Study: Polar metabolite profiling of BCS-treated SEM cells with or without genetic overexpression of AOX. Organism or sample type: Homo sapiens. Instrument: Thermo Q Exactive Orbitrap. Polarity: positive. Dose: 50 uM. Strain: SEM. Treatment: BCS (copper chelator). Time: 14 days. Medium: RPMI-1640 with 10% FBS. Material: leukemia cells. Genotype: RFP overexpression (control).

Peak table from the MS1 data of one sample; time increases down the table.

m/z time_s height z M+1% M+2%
203.062 278 5.6e4 - - -
227.164 278 3.9e4 - - -
338.340 279 4.6e5 - - -
279.092 279 5.3e4 - - -
445.174 279 4.8e4 - - -
759.212 279 3.7e4 - - -
432.276 279 3.6e4 - - -
218.138 281 9.3e4 - - -
810.002 281 5.3e4 - - -
240.152 281 5.0e4 - - -
252.122 281 3.4e4 - - -
221.121 282 3.2e5 - - -
120.065 282 2.1e5 - - -
202.107 282 1.1e5 - - -
211.132 282 4.8e4 - - -
413.942 284 9.2e4 - - -
252.996 284 5.1e4 - - -
311.184 284 3.8e4 - - -
102.091 284 3.5e4 - - -
283.078 285 4.5e4 - - -
339.342 288 1.1e5 - - -
414.234 288 6.5e4 - - -
79.021 288 5.0e4 - - -
321.015 288 4.6e4 - - -
168.065 288 3.5e4 - - -
330.117 290 4.3e4 - - -
94.065 290 3.4e4 - - -
108.044 291 5.7e4 - - -
245.094 291 5.6e4 - - -
459.973 291 5.0e4 - - -
165.091 291 3.7e4 - - -
314.146 291 3.7e4 - - -
383.215 291 3.7e4 - - -
202.016 291 3.6e4 - - -
397.978 291 3.5e4 - - -
125.071 292 4.6e5 - - -
158.117 292 2.1e5 - - -
103.500 292 1.7e5 - - -
241.154 292 1.7e5 1 19 -
193.083 292 1.5e5 - - -
143.081 292 1.1e5 - - -
201.086 292 8.3e4 - - -
159.076 292 8.3e4 - - -
403.003 292 7.7e4 - - -
235.169 292 6.3e4 - - -
418.999 292 5.3e4 - - -
810.048 292 5.2e4 - - -
778.963 292 4.6e4 - - -
363.169 292 4.5e4 - - -
871.933 292 4.2e4 - - -
208.169 292 4.0e4 - - -
200.037 292 3.9e4 - - -
685.196 292 3.9e4 - - -
611.178 292 3.7e4 - - -
116.143 294 4.9e4 - - -
211.096 294 4.6e4 - - -
538.163 295 3.6e4 - - -
355.004 297 8.4e4 - - -
207.159 297 4.1e4 - - -
185.092 298 1.4e5 - - -
569.170 298 1.1e5 - - -
221.113 298 8.5e4 - - -
252.996 298 4.8e4 - - -
185.117 298 4.7e4 - - -
438.375 298 4.7e4 - - -
413.909 298 4.3e4 - - -
403.117 298 4.2e4 - - -
400.253 298 4.0e4 - - -
111.081 300 2.4e5 - - -
393.289 300 5.5e4 - - -
414.219 301 9.8e4 - - -
213.148 301 4.1e4 - - -
176.104 303 1.5e5 - - -
171.101 303 5.0e4 - - -
406.013 303 4.5e4 - - -
150.063 303 3.6e4 - - -
477.948 304 5.2e5 - - -
118.065 304 1.6e5 - - -
176.107 304 1.5e5 - - -
165.995 304 7.3e4 - - -
792.942 304 6.0e4 - - -
229.154 304 5.6e4 - - -
759.212 304 4.5e4 - - -
231.097 304 4.4e4 - - -
94.045 304 3.9e4 - - -
77.038 304 3.9e4 - - -
176.051 304 3.7e4 - - -
121.084 306 2.7e5 - - -
158.089 306 2.0e5 - - -
169.084 306 1.3e5 - - -
131.049 306 1.1e5 - - -
174.106 306 6.5e4 - - -
122.005 306 5.6e4 - - -
215.138 306 5.0e4 - - -
167.033 306 4.7e4 - - -
384.293 306 4.4e4 - - -
151.061 306 3.6e4 - - -
167.083 306 3.4e4 - - -
140.079 307 1.9e5 - - -
132.065 307 1.7e5 - - -
